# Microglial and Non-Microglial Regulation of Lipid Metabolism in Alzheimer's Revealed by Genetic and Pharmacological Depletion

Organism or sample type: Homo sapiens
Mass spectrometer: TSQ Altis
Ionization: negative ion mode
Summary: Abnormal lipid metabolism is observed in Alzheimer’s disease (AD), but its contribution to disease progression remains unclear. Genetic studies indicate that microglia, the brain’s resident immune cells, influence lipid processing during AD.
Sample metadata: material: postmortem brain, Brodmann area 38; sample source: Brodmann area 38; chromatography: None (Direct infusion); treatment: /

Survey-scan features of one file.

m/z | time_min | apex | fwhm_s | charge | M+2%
828.1 | 0.28 | 4.7e4 | 13 | - | -
733.8 | 0.28 | 4.4e4 | 22 | - | -
988.8 | 0.28 | 4.4e4 | 14 | - | -
871.2 | 0.28 | 4.3e4 | 12 | - | -
962.0 | 0.28 | 4.2e4 | 7 | - | -
937.2 | 0.28 | 3.8e4 | 21 | - | -
628.4 | 0.29 | 9.0e4 | 9 | - | -
708.0 | 0.29 | 8.4e4 | 8 | - | -
652.7 | 0.29 | 8.1e4 | 9 | - | -
668.9 | 0.29 | 8.0e4 | 12 | - | -
681.1 | 0.29 | 7.9e4 | 18 | - | -
666.5 | 0.29 | 7.7e4 | 11 | - | -
880.7 | 0.29 | 7.6e4 | 9 | - | -
660.1 | 0.29 | 7.4e4 | 12 | - | -
616.9 | 0.29 | 7.3e4 | 13 | - | -
872.9 | 0.29 | 6.7e4 | 10 | 1 | -
857.6 | 0.29 | 6.7e4 | 18 | - | -
623.4 | 0.29 | 6.5e4 | 20 | - | -
674.0 | 0.29 | 6.4e4 | 21 | - | -
975.7 | 0.29 | 6.1e4 | 10 | 1 | -
913.8 | 0.29 | 6.0e4 | 4 | 1 | -
991.5 | 0.29 | 5.9e4 | 8 | - | -
933.7 | 0.29 | 5.7e4 | 15 | 1 | -
936.8 | 0.29 | 5.6e4 | 22 | - | -
829.6 | 0.29 | 5.5e4 | 12 | - | -
897.5 | 0.29 | 5.3e4 | 7 | - | -
785.3 | 0.29 | 5.3e4 | 13 | - | -
938.7 | 0.29 | 4.9e4 | 10 | 1 | -
916.3 | 0.29 | 4.7e4 | 10 | - | -
929.7 | 0.29 | 4.6e4 | 22 | - | -
953.8 | 0.29 | 4.1e4 | 18 | 1 | -
997.8 | 0.29 | 3.8e4 | 15 | 1 | -
959.4 | 0.29 | 3.7e4 | 9 | - | -
756.5 | 0.31 | 1.4e5 | 15 | 1 | -
755.5 | 0.31 | 1.2e5 | 4 | - | -
658.5 | 0.31 | 9.8e4 | 14 | - | -
734.4 | 0.31 | 9.1e4 | 22 | - | -
676.0 | 0.31 | 8.8e4 | 6 | - | -
807.7 | 0.31 | 8.8e4 | 6 | - | -
607.1 | 0.31 | 8.6e4 | 19 | - | -
737.5 | 0.31 | 8.6e4 | 6 | - | -
711.7 | 0.31 | 8.0e4 | 15 | - | -
905.6 | 0.31 | 7.4e4 | 21 | - | -
646.5 | 0.31 | 7.3e4 | 8 | - | -
630.5 | 0.31 | 7.2e4 | 9 | - | -
649.5 | 0.31 | 7.2e4 | 12 | - | -
636.1 | 0.31 | 7.1e4 | 14 | - | -
609.2 | 0.31 | 7.1e4 | 12 | - | -
691.5 | 0.31 | 7.0e4 | 9 | - | -
680.3 | 0.31 | 6.9e4 | 16 | - | -
676.6 | 0.31 | 6.9e4 | 14 | - | -
698.0 | 0.31 | 6.8e4 | 8 | - | -
668.1 | 0.31 | 6.8e4 | 11 | - | -
642.1 | 0.31 | 6.8e4 | 11 | - | -
674.5 | 0.31 | 6.8e4 | 11 | - | -
853.5 | 0.31 | 6.8e4 | 20 | 1 | -
907.0 | 0.31 | 6.6e4 | 8 | - | -
655.1 | 0.31 | 6.4e4 | 10 | - | -
651.0 | 0.31 | 6.4e4 | 14 | - | -
706.6 | 0.31 | 6.3e4 | 17 | - | -
610.2 | 0.31 | 5.8e4 | 16 | - | -
919.7 | 0.31 | 5.7e4 | 13 | - | -
930.6 | 0.31 | 5.7e4 | 13 | - | -
654.2 | 0.31 | 5.5e4 | 8 | - | -
866.8 | 0.31 | 5.0e4 | 13 | - | -
960.5 | 0.31 | 4.9e4 | 7 | - | -
925.8 | 0.31 | 4.8e4 | 10 | - | -
971.9 | 0.31 | 3.9e4 | 10 | - | -
844.1 | 0.31 | 3.8e4 | 6 | - | -
973.2 | 0.31 | 3.4e4 | 12 | - | -
758.6 | 0.32 | 1.3e5 | 5 | 1 | -
738.2 | 0.32 | 1.3e5 | 3 | - | -
760.5 | 0.32 | 1.2e5 | 12 | - | -
605.4 | 0.32 | 9.8e4 | 6 | - | -
718.3 | 0.32 | 9.7e4 | 11 | - | -
705.1 | 0.32 | 8.8e4 | 10 | - | -
694.0 | 0.32 | 8.7e4 | 5 | - | -
631.4 | 0.32 | 7.7e4 | 14 | - | -
615.3 | 0.32 | 7.3e4 | 11 | - | -
787.6 | 0.32 | 7.1e4 | 14 | - | -
721.5 | 0.32 | 7.1e4 | 8 | - | -
677.4 | 0.32 | 6.9e4 | 6 | - | -
621.8 | 0.32 | 6.9e4 | 9 | - | -
641.3 | 0.32 | 6.7e4 | 10 | - | -
878.6 | 0.32 | 6.6e4 | 18 | - | -
692.1 | 0.32 | 6.5e4 | 18 | - | -
661.2 | 0.32 | 6.3e4 | 34 | - | -
645.6 | 0.32 | 6.1e4 | 18 | - | -
827.6 | 0.32 | 6.1e4 | 12 | - | -
910.3 | 0.32 | 6.1e4 | 6 | - | -
950.9 | 0.32 | 6.1e4 | 6 | - | -
831.4 | 0.32 | 6.0e4 | 11 | - | -
917.2 | 0.32 | 5.9e4 | 8 | - | -
650.1 | 0.32 | 5.6e4 | 22 | - | -
610.5 | 0.32 | 5.3e4 | 23 | - | -
901.7 | 0.32 | 5.1e4 | 18 | - | -
924.0 | 0.32 | 4.8e4 | 13 | - | -
978.6 | 0.32 | 4.5e4 | 10 | - | -
992.8 | 0.32 | 4.3e4 | 11 | - | -
940.7 | 0.32 | 4.2e4 | 21 | - | -
956.8 | 0.32 | 3.7e4 | 26 | - | -
994.8 | 0.32 | 3.0e4 | 10 | - | -
683.6 | 0.33 | 9.3e4 | 5 | - | -
642.5 | 0.33 | 9.1e4 | 7 | - | -
798.3 | 0.33 | 8.8e4 | 6 | - | -
717.1 | 0.33 | 8.2e4 | 8 | - | -
807.5 | 0.33 | 8.2e4 | 12 | - | -
806.5 | 0.33 | 7.6e4 | 10 | - | -
696.5 | 0.33 | 7.4e4 | 8 | - | -
680.7 | 0.33 | 7.4e4 | 10 | - | -
825.5 | 0.33 | 7.4e4 | 6 | - | -
625.2 | 0.33 | 7.3e4 | 5 | - | -
783.7 | 0.33 | 7.2e4 | 22 | - | -
913.4 | 0.33 | 7.1e4 | 10 | 1 | -
735.5 | 0.33 | 7.0e4 | 16 | - | -
800.5 | 0.33 | 7.0e4 | 18 | - | -
606.2 | 0.33 | 6.7e4 | 14 | - | -
618.2 | 0.33 | 6.6e4 | 10 | - | -
665.2 | 0.33 | 6.4e4 | 15 | - | -
613.0 | 0.33 | 6.4e4 | 26 | - | -
875.4 | 0.33 | 6.3e4 | 10 | - | -
894.1 | 0.33 | 6.2e4 | 13 | - | -
909.5 | 0.33 | 6.0e4 | 5 | 1 | -
643.1 | 0.33 | 5.9e4 | 18 | - | -
993.2 | 0.33 | 5.8e4 | 21 | - | -
898.8 | 0.33 | 5.5e4 | 21 | - | -
634.2 | 0.33 | 5.4e4 | 18 | - | -
644.2 | 0.33 | 5.0e4 | 14 | - | -
657.5 | 0.33 | 5.0e4 | 17 | - | -
995.9 | 0.33 | 4.9e4 | 13 | - | -
961.0 | 0.33 | 3.9e4 | 17 | - | -
959.0 | 0.33 | 3.2e4 | 10 | - | -
989.9 | 0.33 | 2.5e4 | 14 | - | -
702.6 | 0.35 | 1.5e5 | 14 | - | -
808.5 | 0.35 | 1.4e5 | 13 | - | -
714.7 | 0.35 | 1.1e5 | 10 | 1 | -
672.7 | 0.35 | 1.0e5 | 10 | - | -
713.5 | 0.35 | 1.0e5 | 5 | - | -
804.6 | 0.35 | 8.6e4 | 34 | 1 | -
737.4 | 0.35 | 7.7e4 | 40 | - | -
604.3 | 0.35 | 7.5e4 | 17 | - | -
633.2 | 0.35 | 7.4e4 | 10 | - | -
650.4 | 0.35 | 6.7e4 | 44 | - | -
667.2 | 0.35 | 6.5e4 | 27 | - | -
630.0 | 0.35 | 6.3e4 | 22 | - | -
611.2 | 0.35 | 6.2e4 | 11 | - | -
911.7 | 0.35 | 6.2e4 | 11 | - | -
620.2 | 0.35 | 6.0e4 | 30 | - | -
859.5 | 0.35 | 5.9e4 | 14 | - | -
707.4 | 0.35 | 5.2e4 | 10 | - | -
638.5 | 0.35 | 4.3e4 | 10 | - | -
868.1 | 0.35 | 4.1e4 | 9 | - | -
957.4 | 0.35 | 4.1e4 | 34 | - | -
946.6 | 0.35 | 3.8e4 | 18 | - | -
949.9 | 0.35 | 2.7e4 | 20 | - | -
754.1 | 0.36 | 1.1e5 | 9 | - | -
704.3 | 0.36 | 9.2e4 | 10 | - | -
619.3 | 0.36 | 9.2e4 | 5 | - | -
761.5 | 0.36 | 8.6e4 | 22 | - | -
883.8 | 0.36 | 8.2e4 | 4 | - | -
719.6 | 0.36 | 7.6e4 | 10 | - | -
771.9 | 0.36 | 7.0e4 | 8 | - | -
638.2 | 0.36 | 6.7e4 | 16 | - | -
628.1 | 0.36 | 6.1e4 | 4 | - | -
803.2 | 0.36 | 5.9e4 | 12 | - | -
973.7 | 0.36 | 5.5e4 | 16 | - | -
924.6 | 0.36 | 4.9e4 | 11 | - | -
611.7 | 0.36 | 4.9e4 | 6 | - | -
962.5 | 0.36 | 4.5e4 | 4 | - | -
871.7 | 0.36 | 4.4e4 | 22 | - | -
955.2 | 0.36 | 4.3e4 | 14 | - | -
983.3 | 0.36 | 3.9e4 | 10 | - | -
976.1 | 0.36 | 3.9e4 | 9 | - | -
873.3 | 0.36 | 3.7e4 | 10 | - | -
971.1 | 0.36 | 3.6e4 | 23 | - | -
949.5 | 0.36 | 3.0e4 | 15 | - | -
735.0 | 0.37 | 7.8e4 | 18 | - | -
626.9 | 0.37 | 6.8e4 | 14 | - | -
813.8 | 0.37 | 6.0e4 | 14 | - | -
875.9 | 0.37 | 5.9e4 | 19 | - | -
801.8 | 0.37 | 5.6e4 | 14 | - | -
903.6 | 0.37 | 5.2e4 | 19 | - | -
968.8 | 0.37 | 4.7e4 | 13 | 1 | -
954.6 | 0.37 | 4.0e4 | 11 | - | -
995.0 | 0.37 | 3.7e4 | 13 | - | -
621.3 | 0.39 | 9.2e4 | 8 | - | -
782.9 | 0.39 | 8.5e4 | 10 | - | -
613.5 | 0.39 | 7.1e4 | 23 | - | -
653.3 | 0.39 | 6.8e4 | 31 | - | -
632.7 | 0.39 | 6.4e4 | 6 | - | -
660.6 | 0.39 | 5.8e4 | 14 | - | -
916.7 | 0.39 | 5.5e4 | 8 | 1 | -
654.4 | 0.39 | 5.3e4 | 39 | - | -
633.6 | 0.39 | 4.9e4 | 4 | - | -
963.4 | 0.39 | 4.7e4 | 26 | - | -
968.2 | 0.39 | 4.6e4 | 17 | 1 | -
900.1 | 0.39 | 3.7e4 | 19 | - | -
788.0 | 0.40 | 7.8e4 | 2 | - | -
618.7 | 0.40 | 7.7e4 | 2 | - | -
731.8 | 0.40 | 7.5e4 | 4 | - | -
941.9 | 0.40 | 5.9e4 | 4 | - | -
869.6 | 0.40 | 5.9e4 | 21 | - | -
870.7 | 0.40 | 5.7e4 | 20 | - | -
627.4 | 0.40 | 5.2e4 | 11 | - | -
978.2 | 0.40 | 5.2e4 | 35 | - | -
681.5 | 0.40 | 4.4e4 | 7 | - | -
655.8 | 0.40 | 4.3e4 | 16 | - | -
914.0 | 0.40 | 4.2e4 | 18 | - | -
936.0 | 0.40 | 3.0e4 | 10 | - | -
693.5 | 0.41 | 1.2e5 | 38 | - | -
713.0 | 0.41 | 7.5e4 | 22 | - | -
785.8 | 0.41 | 5.9e4 | 20 | - | -
984.6 | 0.41 | 4.5e4 | 34 | - | -
858.0 | 0.41 | 2.8e4 | 6 | - | -
741.4 | 0.43 | 6.6e4 | 23 | - | -
884.8 | 0.43 | 5.5e4 | 14 | - | -
981.8 | 0.43 | 5.4e4 | 16 | 1 | -
800.0 | 0.43 | 4.6e4 | 6 | - | -
923.3 | 0.43 | 4.1e4 | 18 | - | -
617.9 | 0.43 | 3.9e4 | 10 | - | -
998.3 | 0.43 | 3.4e4 | 5 | - | -
720.1 | 0.44 | 7.8e4 | 6 | - | -
640.4 | 0.44 | 5.6e4 | 6 | - | -
655.3 | 0.44 | 5.5e4 | 23 | - | -
804.1 | 0.44 | 4.7e4 | 6 | - | -
950.5 | 0.44 | 4.0e4 | 12 | - | -
656.3 | 0.45 | 5.6e4 | 16 | - | -
706.2 | 0.45 | 5.1e4 | 8 | - | -
932.9 | 0.45 | 4.9e4 | 5 | - | -
854.2 | 0.45 | 4.9e4 | 11 | - | -
931.8 | 0.45 | 4.7e4 | 26 | - | -
651.4 | 0.45 | 4.7e4 | 7 | - | -
959.9 | 0.45 | 3.8e4 | 10 | - | -
957.7 | 0.45 | 3.7e4 | 12 | - | -
736.4 | 0.47 | 9.1e4 | 18 | - | -
714.3 | 0.47 | 8.7e4 | 18 | - | -
975.1 | 0.47 | 4.8e4 | 13 | - | -
644.6 | 0.47 | 4.8e4 | 5 | - | -
930.0 | 0.47 | 4.7e4 | 6 | - | -
913.6 | 0.47 | 4.5e4 | 6 | - | -
895.5 | 0.47 | 2.8e4 | 6 | - | -
621.1 | 0.48 | 7.8e4 | 7 | 1 | -
740.2 | 0.48 | 7.4e4 | 5 | - | -
694.6 | 0.48 | 6.9e4 | 28 | - | -
881.7 | 0.48 | 6.0e4 | 17 | - | -
867.4 | 0.48 | 5.5e4 | 6 | - | -
880.3 | 0.48 | 5.4e4 | 10 | - | -
918.4 | 0.48 | 5.1e4 | 18 | - | -
930.8 | 0.48 | 4.5e4 | 22 | - | -
958.2 | 0.48 | 4.3e4 | 20 | - | -
624.9 | 0.48 | 4.1e4 | 6 | - | -
952.3 | 0.48 | 3.8e4 | 10 | - | -
924.9 | 0.48 | 3.7e4 | 23 | - | -
758.2 | 0.49 | 1.1e5 | 13 | - | -
632.3 | 0.49 | 6.6e4 | 26 | - | -
733.5 | 0.49 | 5.7e4 | 30 | - | -
967.6 | 0.49 | 4.8e4 | 38 | - | -
986.3 | 0.49 | 4.1e4 | 10 | - | -
970.8 | 0.49 | 3.2e4 | 10 | - | -
927.0 | 0.49 | 3.2e4 | 8 | - | -
652.8 | 0.51 | 6.0e4 | 14 | - | -
852.2 | 0.51 | 5.7e4 | 6 | - | -
649.7 | 0.51 | 4.7e4 | 8 | - | -
943.2 | 0.51 | 4.4e4 | 24 | - | -
945.7 | 0.51 | 4.4e4 | 16 | - | -
977.7 | 0.51 | 4.0e4 | 12 | - | -
707.1 | 0.52 | 6.9e4 | 11 | - | -
880.9 | 0.52 | 5.7e4 | 28 | - | -
815.7 | 0.52 | 5.4e4 | 7 | - | -
921.1 | 0.52 | 4.9e4 | 12 | - | -
899.2 | 0.52 | 4.4e4 | 5 | - | -
943.7 | 0.52 | 4.1e4 | 15 | - | -
855.0 | 0.52 | 4.0e4 | 5 | - | -
985.0 | 0.52 | 3.9e4 | 14 | - | -
713.6 | 0.53 | 8.6e4 | 15 | - | -
602.2 | 0.53 | 6.4e4 | 15 | - | -
825.4 | 0.53 | 6.1e4 | 5 | - | -
982.9 | 0.53 | 5.6e4 | 12 | - | -
629.7 | 0.53 | 5.2e4 | 13 | - | -
665.7 | 0.53 | 4.8e4 | 6 | - | -
990.5 | 0.53 | 3.5e4 | 10 | - | -
994.3 | 0.53 | 3.3e4 | 9 | - | -
861.6 | 0.55 | 8.0e4 | 14 | - | -
673.1 | 0.55 | 6.9e4 | 21 | - | -
785.9 | 0.55 | 6.3e4 | 6 | - | -
908.7 | 0.55 | 5.5e4 | 3 | - | -
695.1 | 0.55 | 5.4e4 | 9 | - | -
635.3 | 0.55 | 4.8e4 | 9 | - | -
805.2 | 0.55 | 4.5e4 | 8 | - | -
872.1 | 0.55 | 4.4e4 | 3 | - | -
625.4 | 0.55 | 4.3e4 | 9 | - | -
638.4 | 0.55 | 4.1e4 | 7 | - | -
976.0 | 0.55 | 3.6e4 | 11 | - | -
875.2 | 0.56 | 5.2e4 | 6 | 1 | -
955.7 | 0.56 | 4.6e4 | 17 | - | -
871.2 | 0.56 | 4.2e4 | 8 | - | -
669.9 | 0.56 | 4.1e4 | 6 | - | -
979.0 | 0.56 | 4.1e4 | 20 | - | -
941.6 | 0.56 | 3.7e4 | 6 | - | -
949.2 | 0.56 | 3.6e4 | 14 | - | -
995.4 | 0.56 | 3.3e4 | 14 | - | -
860.3 | 0.57 | 7.2e4 | 5 | - | -
614.7 | 0.57 | 6.2e4 | 6 | - | -
634.7 | 0.57 | 5.6e4 | 14 | - | -
915.6 | 0.57 | 5.2e4 | 40 | - | -
853.7 | 0.57 | 4.8e4 | 8 | - | -
976.6 | 0.57 | 4.6e4 | 5 | - | -
996.3 | 0.57 | 4.2e4 | 7 | - | -
911.2 | 0.57 | 4.2e4 | 8 | - | -
932.5 | 0.57 | 3.6e4 | 9 | - | -
896.2 | 0.57 | 3.5e4 | 5 | - | -
981.6 | 0.57 | 3.3e4 | 5 | - | -
658.3 | 0.59 | 8.0e4 | 10 | - | -
858.6 | 0.59 | 7.7e4 | 34 | - | -
703.2 | 0.59 | 7.3e4 | 8 | - | -
659.5 | 0.59 | 6.1e4 | 18 | - | -
898.0 | 0.59 | 4.6e4 | 11 | - | -
623.9 | 0.59 | 3.9e4 | 6 | - | -
732.6 | 0.60 | 8.1e4 | 26 | - | -
783.4 | 0.60 | 7.0e4 | 22 | - | -
903.2 | 0.60 | 5.9e4 | 4 | - | -
707.4 | 0.60 | 5.5e4 | 16 | - | -
942.2 | 0.60 | 4.1e4 | 11 | - | -
772.1 | 0.63 | 9.3e4 | 8 | - | -
951.7 | 0.63 | 5.5e4 | 30 | - | -
936.5 | 0.63 | 5.4e4 | 2 | 1 | -
941.1 | 0.63 | 4.3e4 | 16 | - | -
971.6 | 0.63 | 4.3e4 | 8 | - | -
999.5 | 0.63 | 3.9e4 | 4 | - | -
653.7 | 0.63 | 3.7e4 | 6 | - | -
962.6 | 0.63 | 3.6e4 | 7 | - | -
960.9 | 0.63 | 3.3e4 | 7 | 1 | -
800.0 | 0.63 | 3.3e4 | 10 | - | -
912.0 | 0.63 | 3.2e4 | 7 | - | -
961.3 | 0.63 | 2.6e4 | 6 | - | -
656.7 | 0.64 | 6.9e4 | 6 | - | -
674.8 | 0.64 | 6.4e4 | 19 | - | -
718.3 | 0.64 | 6.1e4 | 8 | - | -
619.1 | 0.64 | 6.0e4 | 18 | - | -
646.2 | 0.64 | 5.4e4 | 10 | - | -
645.5 | 0.64 | 4.9e4 | 13 | - | -
932.3 | 0.64 | 3.8e4 | 10 | - | -
644.6 | 0.64 | 3.7e4 | 6 | - | -
939.1 | 0.64 | 2.9e4 | 18 | - | -
660.0 | 0.65 | 7.1e4 | 5 | - | -
607.4 | 0.65 | 5.9e4 | 7 | - | -
806.2 | 0.65 | 5.8e4 | 6 | - | -
919.2 | 0.65 | 5.5e4 | 6 | - | -
922.9 | 0.65 | 4.1e4 | 13 | - | -
915.4 | 0.65 | 4.0e4 | 7 | - | -
922.0 | 0.65 | 3.8e4 | 6 | - | -
658.5 | 0.67 | 7.0e4 | 22 | - | -
823.9 | 0.67 | 6.4e4 | 5 | - | -
722.1 | 0.67 | 6.0e4 | 6 | - | -
829.1 | 0.67 | 5.5e4 | 21 | - | -
637.5 | 0.67 | 5.0e4 | 9 | - | -
928.4 | 0.67 | 4.7e4 | 8 | - | -
949.6 | 0.67 | 3.9e4 | 12 | - | -
699.2 | 0.68 | 8.6e4 | 7 | - | -
617.3 | 0.68 | 6.8e4 | 26 | - | -
711.9 | 0.68 | 6.7e4 | 14 | - | -
720.3 | 0.68 | 6.1e4 | 14 | - | -
880.5 | 0.68 | 5.8e4 | 4 | - | -
705.9 | 0.68 | 5.0e4 | 20 | - | -
633.7 | 0.68 | 4.4e4 | 18 | - | -
910.1 | 0.68 | 4.3e4 | 26 | - | -
970.0 | 0.68 | 4.0e4 | 8 | - | -
902.0 | 0.68 | 3.4e4 | 7 | - | -
985.5 | 0.68 | 3.3e4 | 10 | - | -
679.5 | 0.69 | 7.5e4 | 35 | - | -
874.7 | 0.69 | 7.2e4 | 6 | - | -
828.0 | 0.69 | 6.4e4 | 9 | - | -
630.5 | 0.69 | 5.9e4 | 5 | - | -
877.9 | 0.69 | 5.1e4 | 8 | - | -
640.3 | 0.69 | 5.0e4 | 9 | - | -
638.1 | 0.69 | 4.9e4 | 11 | - | -
858.9 | 0.69 | 4.8e4 | 6 | - | -
983.8 | 0.69 | 4.3e4 | 21 | - | -
994.0 | 0.69 | 4.1e4 | 5 | - | -
894.1 | 0.69 | 3.9e4 | 7 | - | -
716.0 | 0.71 | 8.1e4 | 9 | - | -
725.8 | 0.71 | 6.9e4 | 5 | - | -
642.7 | 0.71 | 6.7e4 | 14 | - | -
917.4 | 0.71 | 5.6e4 | 8 | - | -
932.9 | 0.71 | 5.1e4 | 10 | - | -
981.4 | 0.71 | 4.9e4 | 6 | - | -
664.8 | 0.71 | 3.9e4 | 13 | - | -
882.1 | 0.72 | 5.6e4 | 12 | - | -
704.2 | 0.72 | 5.4e4 | 7 | - | -
647.4 | 0.72 | 5.3e4 | 31 | - | -
622.4 | 0.72 | 5.2e4 | 14 | - | -
668.7 | 0.72 | 5.0e4 | 11 | - | -
879.8 | 0.72 | 5.0e4 | 22 | - | -
671.3 | 0.72 | 4.8e4 | 22 | - | -
937.9 | 0.72 | 4.2e4 | 8 | - | -
988.2 | 0.72 | 3.9e4 | 10 | - | -
996.4 | 0.72 | 3.3e4 | 10 | - | -
847.8 | 0.73 | 6.5e4 | 5 | - | -
694.2 | 0.73 | 5.7e4 | 18 | - | -
853.0 | 0.73 | 5.4e4 | 6 | - | -
